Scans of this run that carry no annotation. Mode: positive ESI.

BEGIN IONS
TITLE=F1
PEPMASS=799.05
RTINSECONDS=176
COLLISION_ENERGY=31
518.21 12
546.31 11
563.14 19
606.57 19
673.20 19
674.22 24
675.08 11
691.26 21
711.25 15
712.04 20
717.45 58
718.32 19
739.23 22
747.32 11
748.39 10
753.10 31
754.23 27
754.86 14
760.30 28
761.08 23
764.15 12
775.13 9
778.30 10
781.63 11
783.72 14
786.41 17
787.01 100
787.68 53
END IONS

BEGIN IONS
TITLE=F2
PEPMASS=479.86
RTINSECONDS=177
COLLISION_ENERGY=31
217.15 2
245.20 7
259.45 5
268.26 11
282.25 5
319.44 2
323.44 2
328.56 4
332.12 4
332.89 2
337.54 16
338.32 5
346.18 46
346.88 12
350.19 2
416.16 9
417.21 2
426.81 100
449.32 6
450.46 2
454.11 3
454.72 5
458.76 7
469.27 8
END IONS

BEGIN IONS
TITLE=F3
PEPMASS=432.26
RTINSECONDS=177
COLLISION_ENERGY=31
415.21 100
END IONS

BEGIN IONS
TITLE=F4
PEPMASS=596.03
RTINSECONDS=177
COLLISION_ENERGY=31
199.22 3
217.15 8
244.56 3
245.21 16
246.17 3
341.15 3
359.27 3
416.20 5
488.50 7
528.16 6
530.40 9
534.88 26
535.90 2
542.90 2
545.28 2
546.26 5
557.46 3
558.23 7
562.92 16
564.09 100
565.97 2
567.15 4
568.56 7
576.57 2
582.46 28
583.09 16
586.27 8
586.95 36
END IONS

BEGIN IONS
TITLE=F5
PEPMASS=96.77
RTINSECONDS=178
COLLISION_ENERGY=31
55.08 35
67.14 7
68.07 5
69.15 80
79.07 100
END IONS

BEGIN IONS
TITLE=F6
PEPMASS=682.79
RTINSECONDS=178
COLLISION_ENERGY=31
235.22 51
236.21 8
263.03 48
264.17 10
334.14 9
437.50 12
448.64 7
449.36 12
493.21 17
550.11 19
562.59 13
568.60 100
569.30 33
570.49 8
578.28 11
599.99 10
605.51 46
606.50 16
611.43 14
612.80 37
616.99 49
617.84 10
637.45 7
642.01 16
648.55 13
660.37 31
669.38 13
673.58 30
END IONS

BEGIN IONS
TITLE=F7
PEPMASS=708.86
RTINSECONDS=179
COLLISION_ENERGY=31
220.16 11
237.22 61
238.22 7
269.13 11
336.33 50
465.28 12
477.20 7
495.27 100
496.31 23
552.03 16
578.38 22
579.30 10
594.21 20
595.37 6
650.04 12
659.09 34
659.87 13
665.05 70
665.95 8
669.66 8
670.61 22
671.30 13
675.78 58
679.36 21
680.46 11
692.76 11
696.98 37
697.85 8
END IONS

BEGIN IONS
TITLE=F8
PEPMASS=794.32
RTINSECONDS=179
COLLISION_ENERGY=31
528.20 14
535.10 11
543.04 22
546.18 15
563.09 19
600.16 14
656.07 14
668.05 12
673.22 15
674.39 28
675.18 11
691.16 31
706.78 27
707.64 11
712.62 50
713.26 16
732.57 20
742.60 12
743.63 13
748.43 35
749.71 42
750.58 11
752.63 12
755.01 12
755.81 28
776.57 19
781.98 71
782.73 100
END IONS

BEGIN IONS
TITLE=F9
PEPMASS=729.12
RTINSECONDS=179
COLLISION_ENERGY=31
332.13 12
377.15 64
378.25 10
431.26 27
448.25 23
449.25 11
459.37 17
476.12 40
477.18 8
530.31 13
535.99 8
547.06 19
559.26 87
559.95 29
596.26 37
601.80 9
634.63 8
651.02 13
662.29 17
669.99 72
671.15 18
675.90 85
695.10 13
704.22 16
707.91 100
708.89 27
715.84 29
717.74 8
END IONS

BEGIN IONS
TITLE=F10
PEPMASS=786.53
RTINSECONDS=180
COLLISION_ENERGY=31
416.23 13
531.57 21
545.08 14
546.12 15
563.32 18
593.09 17
656.21 23
673.28 22
674.23 27
691.30 33
699.29 29
705.03 88
705.96 15
721.11 19
728.45 26
732.08 14
737.58 49
738.23 31
741.77 18
742.37 33
748.07 39
751.61 13
755.64 37
760.83 65
761.71 100
768.65 14
774.61 68
775.53 30
END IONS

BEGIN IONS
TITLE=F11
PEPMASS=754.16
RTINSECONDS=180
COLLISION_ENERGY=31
278.07 6
315.26 6
377.31 12
460.24 11
461.30 7
478.16 16
542.25 8
559.24 92
560.09 17
577.29 16
596.04 20
596.94 7
601.99 13
613.16 7
630.40 14
648.22 8
651.07 10
670.12 19
699.65 10
700.28 7
704.21 100
705.32 11
707.73 13
708.36 40
738.91 16
740.87 10
744.56 7
745.24 9
END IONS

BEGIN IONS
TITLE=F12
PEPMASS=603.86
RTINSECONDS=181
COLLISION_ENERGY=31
173.12 4
201.10 7
420.03 10
478.17 9
483.79 5
488.57 10
503.88 4
526.82 4
531.44 20
532.49 10
542.34 4
553.22 7
559.21 100
559.97 34
563.46 12
570.39 4
577.09 20
578.26 6
579.30 4
583.39 9
584.07 5
588.01 24
588.98 6
590.22 40
592.40 25
593.36 12
594.42 5
595.98 13
END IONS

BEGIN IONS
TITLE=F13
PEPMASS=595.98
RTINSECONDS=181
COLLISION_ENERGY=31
217.17 13
245.03 31
416.11 5
488.62 6
500.18 8
518.31 8
526.80 5
528.00 9
530.50 6
534.87 23
535.89 7
546.09 8
551.79 5
557.84 8
558.59 4
559.33 5
562.51 20
563.61 53
564.27 88
566.87 4
568.62 100
569.76 8
578.36 8
581.58 7
582.55 23
583.43 6
586.07 52
586.95 50
END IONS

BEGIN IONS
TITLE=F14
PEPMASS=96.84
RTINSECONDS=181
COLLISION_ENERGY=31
55.10 35
67.22 20
69.15 100
79.15 80
81.12 6
97.16 19
END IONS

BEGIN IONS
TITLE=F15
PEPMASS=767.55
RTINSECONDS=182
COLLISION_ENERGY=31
507.01 9
512.06 13
520.98 35
547.76 10
556.46 12
561.54 19
570.45 30
597.33 12
606.05 15
644.81 78
655.83 7
663.55 25
664.48 13
669.70 20
674.17 39
681.65 25
687.36 27
694.73 10
698.98 19
719.78 10
728.03 29
728.98 7
736.31 42
736.98 13
752.38 14
754.89 14
755.53 100
756.52 43
END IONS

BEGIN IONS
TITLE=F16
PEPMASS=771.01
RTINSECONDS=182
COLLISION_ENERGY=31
452.44 4
600.20 4
608.41 12
609.43 4
649.54 6
664.07 4
664.75 2
683.92 3
687.43 3
693.21 29
694.07 20
699.15 8
715.91 2
716.97 22
717.62 10
720.63 7
724.21 13
726.44 100
727.65 6
746.02 4
749.43 3
END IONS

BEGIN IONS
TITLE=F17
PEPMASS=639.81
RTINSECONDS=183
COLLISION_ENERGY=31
483.96 28
511.60 29
512.46 9
520.95 55
521.90 9
539.52 22
547.88 9
552.68 18
556.16 13
556.86 12
559.43 23
561.28 18
562.10 31
566.91 33
570.51 100
571.58 15
576.88 9
591.74 14
592.52 21
595.51 57
596.52 13
605.97 38
606.91 10
614.84 35
622.98 12
623.63 17
627.43 12
628.18 22
END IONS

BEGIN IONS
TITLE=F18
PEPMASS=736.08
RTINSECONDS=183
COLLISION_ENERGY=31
332.12 8
359.20 8
377.12 53
378.24 12
431.18 30
448.26 16
449.22 9
459.25 12
476.16 30
477.20 8
530.11 11
547.33 11
562.75 22
568.65 88
605.35 19
606.20 15
611.20 16
660.54 10
662.12 10
678.56 17
679.52 65
682.73 73
683.61 12
711.39 36
712.30 9
717.41 100
718.34 25
722.79 31
END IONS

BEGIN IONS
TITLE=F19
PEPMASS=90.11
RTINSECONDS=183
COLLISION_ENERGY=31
60.83 18
61.95 100
72.05 90
73.12 3
90.21 2
END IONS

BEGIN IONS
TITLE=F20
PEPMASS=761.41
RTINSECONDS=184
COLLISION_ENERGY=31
278.06 9
315.16 11
377.25 8
460.13 8
478.14 23
559.24 38
560.16 10
562.65 8
568.65 72
577.36 26
578.36 9
605.56 28
611.19 17
630.19 13
631.18 10
648.29 11
660.33 9
679.29 47
680.15 10
706.68 23
711.31 100
712.31 8
717.02 12
717.67 53
745.73 13
746.60 8
748.04 28
748.72 9
END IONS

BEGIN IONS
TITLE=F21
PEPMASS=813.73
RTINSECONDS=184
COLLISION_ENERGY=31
389.98 3
537.58 6
600.05 4
649.58 6
684.16 3
687.22 3
689.42 3
692.88 2
693.56 45
698.73 3
699.47 3
717.12 33
720.33 5
720.99 4
725.77 3
726.56 100
759.20 3
766.03 4
766.85 20
778.46 15
779.49 7
783.59 4
786.46 4
788.49 4
790.89 25
791.62 28
792.52 3
798.71 3
END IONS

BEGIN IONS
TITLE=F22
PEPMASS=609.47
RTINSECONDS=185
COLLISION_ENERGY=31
201.03 5
426.71 6
429.98 3
458.87 4
478.19 6
495.53 8
509.84 7
532.22 6
533.26 4
538.62 18
559.17 15
560.24 7
561.66 4
562.75 5
565.87 12
568.74 100
570.53 11
571.20 5
577.21 21
578.17 7
589.14 3
590.48 6
595.06 16
595.84 4
597.21 4
598.37 8
599.46 42
600.69 4
END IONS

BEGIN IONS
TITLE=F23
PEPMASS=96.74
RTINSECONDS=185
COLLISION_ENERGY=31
55.20 30
67.12 5
68.11 2
69.12 100
79.13 92
97.11 9
END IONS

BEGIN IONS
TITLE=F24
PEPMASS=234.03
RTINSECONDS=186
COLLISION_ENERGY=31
217.12 100
END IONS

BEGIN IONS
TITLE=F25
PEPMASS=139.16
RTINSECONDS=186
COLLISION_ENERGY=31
81.14 3
83.04 11
95.14 3
107.13 9
110.07 8
111.18 57
112.18 2
120.00 2
121.09 100
121.81 5
139.03 69
END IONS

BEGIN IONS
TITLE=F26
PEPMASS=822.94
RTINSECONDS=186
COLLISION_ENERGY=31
316.22 42
484.31 34
612.47 17
669.31 68
670.33 37
701.51 28
706.88 26
707.81 32
725.69 21
728.85 25
729.63 18
743.80 60
744.83 19
748.72 19
765.92 28
768.07 34
775.53 20
777.88 27
780.41 19
781.32 23
782.25 22
785.88 100
787.10 40
787.84 26
794.30 24
798.50 45
799.47 32
809.83 21
END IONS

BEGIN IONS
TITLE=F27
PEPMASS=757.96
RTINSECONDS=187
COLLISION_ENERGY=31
278.10 6
377.21 11
450.12 10
460.31 7
478.13 19
542.30 6
543.12 5
559.11 25
560.12 16
563.75 40
564.44 34
577.20 18
600.93 18
606.54 14
630.23 15
648.23 9
674.66 34
675.59 6
702.99 16
703.70 9
706.61 8
707.79 100
712.05 8
712.84 43
732.35 5
742.19 10
743.64 10
744.55 11
END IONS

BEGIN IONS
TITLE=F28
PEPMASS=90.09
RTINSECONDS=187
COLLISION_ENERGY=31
57.01 8
58.10 4
60.84 17
61.91 100
71.07 5
72.04 100
73.14 2
END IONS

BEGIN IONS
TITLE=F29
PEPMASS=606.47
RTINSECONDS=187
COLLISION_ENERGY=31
201.09 7
377.18 4
423.31 9
427.07 4
478.14 12
492.07 7
532.42 10
534.94 20
558.11 5
559.13 12
560.18 8
562.69 16
563.98 100
566.89 7
568.68 11
569.52 4
577.15 26
578.26 6
582.93 5
583.97 4
587.28 10
589.16 5
590.33 6
591.67 25
592.33 9
594.82 40
595.79 19
596.67 7
END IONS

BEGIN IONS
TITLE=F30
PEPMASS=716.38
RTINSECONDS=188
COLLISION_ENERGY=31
507.04 10
512.07 19
520.95 64
556.47 22
559.24 27
561.26 19
562.02 19
563.28 12
570.50 100
571.59 13
596.13 12
597.14 25
602.01 17
605.89 54
610.24 41
630.67 13
634.83 27
650.93 28
651.67 11
663.56 36
664.35 11
669.86 72
670.53 48
675.48 13
696.49 13
702.31 43
704.74 20
707.77 9
END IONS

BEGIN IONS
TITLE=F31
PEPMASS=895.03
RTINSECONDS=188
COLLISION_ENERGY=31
521.09 7
570.61 5
663.40 7
664.23 5
669.74 6
708.13 8
725.45 5
745.34 8
763.49 6
776.44 5
783.64 5
789.49 8
807.13 9
813.24 14
814.11 5
816.29 5
829.26 14
830.28 7
838.26 100
839.20 34
845.42 6
846.18 9
860.60 6
877.56 9
878.60 7
879.39 6
881.58 6
884.80 8
END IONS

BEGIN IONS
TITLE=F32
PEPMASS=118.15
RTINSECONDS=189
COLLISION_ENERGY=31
72.09 100
END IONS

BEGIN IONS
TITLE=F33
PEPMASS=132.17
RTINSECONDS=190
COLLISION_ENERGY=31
86.19 100
END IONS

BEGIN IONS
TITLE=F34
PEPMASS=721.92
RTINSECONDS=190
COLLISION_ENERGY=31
512.39 21
520.97 85
556.34 23
557.04 16
561.33 24
562.04 35
568.49 25
570.48 100
571.32 15
597.10 22
605.73 71
606.56 29
611.32 33
612.78 27
617.17 39
637.47 17
642.02 39
660.33 59
663.45 37
664.53 15
670.80 15
679.08 45
679.71 78
687.61 25
705.64 40
706.58 29
711.39 50
712.21 18
END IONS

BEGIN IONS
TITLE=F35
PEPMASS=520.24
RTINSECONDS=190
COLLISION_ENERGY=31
503.21 100
END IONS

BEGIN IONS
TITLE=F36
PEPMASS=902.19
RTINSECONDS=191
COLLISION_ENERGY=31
520.72 5
563.25 6
568.55 4
605.64 6
663.48 5
717.53 6
739.32 6
760.44 6
763.51 6
798.65 5
816.41 6
817.29 5
822.40 9
823.34 5
830.15 5
843.21 14
852.31 100
853.15 36
855.68 4
863.19 5
867.64 7
869.73 6
873.35 6
877.61 10
878.60 10
887.71 5
888.71 12
890.57 6
END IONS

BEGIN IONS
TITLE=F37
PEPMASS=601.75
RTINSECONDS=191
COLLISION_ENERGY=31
382.18 3
426.74 6
430.97 5
439.38 8
495.68 7
509.98 6
511.76 5
520.92 16
523.83 3
538.44 9
541.98 4
542.99 13
548.01 5
556.50 3
561.73 8
562.39 14
564.79 3
565.67 17
566.39 6
568.71 100
570.32 18
571.01 22
575.62 3
576.56 7
577.17 11
582.38 6
585.88 6
586.65 5
END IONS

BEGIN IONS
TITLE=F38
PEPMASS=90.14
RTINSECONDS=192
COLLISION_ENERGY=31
57.17 11
58.11 5
61.00 14
61.89 100
71.02 3
72.02 99
73.12 7
90.17 5
END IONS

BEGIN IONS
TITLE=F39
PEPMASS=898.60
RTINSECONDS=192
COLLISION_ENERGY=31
520.87 6
563.47 7
570.48 6
600.92 7
663.72 5
727.76 6
732.26 7
749.84 11
763.45 7
785.26 7
793.83 5
794.54 7
812.15 6
813.37 5
817.76 9
835.89 5
836.60 8
845.27 100
846.18 31
850.67 6
859.36 6
860.37 5
869.21 5
877.37 8
878.35 14
879.31 7
884.79 9
885.51 6
END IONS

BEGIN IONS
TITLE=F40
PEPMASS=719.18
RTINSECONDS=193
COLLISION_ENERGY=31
506.98 11
512.03 13
520.79 34
521.53 14
548.05 11
556.45 22
561.61 27
562.64 15
563.95 26
570.54 75
597.10 25
600.93 25
606.31 52
613.59 32
633.94 9
638.20 18
655.56 27
656.43 16
663.35 21
664.18 16
674.74 100
675.82 10
700.79 8
701.75 11
703.34 10
705.10 9
706.80 33
707.58 25
END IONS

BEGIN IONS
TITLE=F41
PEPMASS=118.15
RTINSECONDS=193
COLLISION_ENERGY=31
72.08 100
END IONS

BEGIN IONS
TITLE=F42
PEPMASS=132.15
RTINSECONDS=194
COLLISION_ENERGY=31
86.21 100
END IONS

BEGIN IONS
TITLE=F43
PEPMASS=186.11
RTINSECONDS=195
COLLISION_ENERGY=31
95.17 3
107.16 3
109.27 3
110.10 91
111.19 15
112.24 4
123.13 22
125.12 6
126.08 11
127.10 4
138.20 3
139.16 14
140.12 49
141.11 11
143.08 8
149.10 8
150.20 3
151.09 7
153.09 6
153.99 11
155.20 6
157.08 18
158.12 12
159.11 5
167.05 100
168.16 54
169.03 96
170.01 18
END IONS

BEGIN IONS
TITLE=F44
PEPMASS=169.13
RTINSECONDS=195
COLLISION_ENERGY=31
123.06 3
136.94 5
141.22 6
150.16 69
151.12 100
END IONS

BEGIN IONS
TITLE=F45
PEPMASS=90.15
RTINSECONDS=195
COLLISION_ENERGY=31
57.00 5
60.69 9
61.41 26
62.05 71
72.03 100
73.17 7
90.16 3
END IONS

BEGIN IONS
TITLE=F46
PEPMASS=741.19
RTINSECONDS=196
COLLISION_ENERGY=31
435.20 15
515.29 23
516.32 7
548.22 21
618.77 12
619.40 14
623.86 21
624.63 15
632.74 30
633.57 26
651.40 7
652.10 7
659.37 9
660.28 20
665.12 7
668.61 77
669.48 16
673.66 82
674.51 13
677.31 50
678.33 17
682.56 100
683.54 9
687.33 18
718.63 8
722.87 12
723.67 9
732.02 11
END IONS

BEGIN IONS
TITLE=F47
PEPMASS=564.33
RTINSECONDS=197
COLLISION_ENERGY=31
547.18 100
END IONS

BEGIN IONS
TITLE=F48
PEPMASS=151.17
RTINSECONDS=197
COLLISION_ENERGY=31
107.10 9
109.24 2
123.07 100
124.10 27
END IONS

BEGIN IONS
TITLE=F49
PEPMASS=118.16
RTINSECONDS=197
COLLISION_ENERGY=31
72.20 100
END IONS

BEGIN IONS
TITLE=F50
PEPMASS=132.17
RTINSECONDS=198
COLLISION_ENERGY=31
86.11 100
END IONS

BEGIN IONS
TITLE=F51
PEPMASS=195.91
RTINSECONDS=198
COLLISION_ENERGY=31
151.07 2
163.94 100
177.08 4
178.04 4
END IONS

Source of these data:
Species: Rattus norvegicus
Mass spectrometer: Thermo Q Exactive Orbitrap
This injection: method: positive mode, reversed phase C18-PFP; material: brain tissue; chromatography: Reversed phase; ACE Excel 2 C18-PFP (100 x 2.1mm, 2um)
Dataset: Cocaine administration and withdrawal
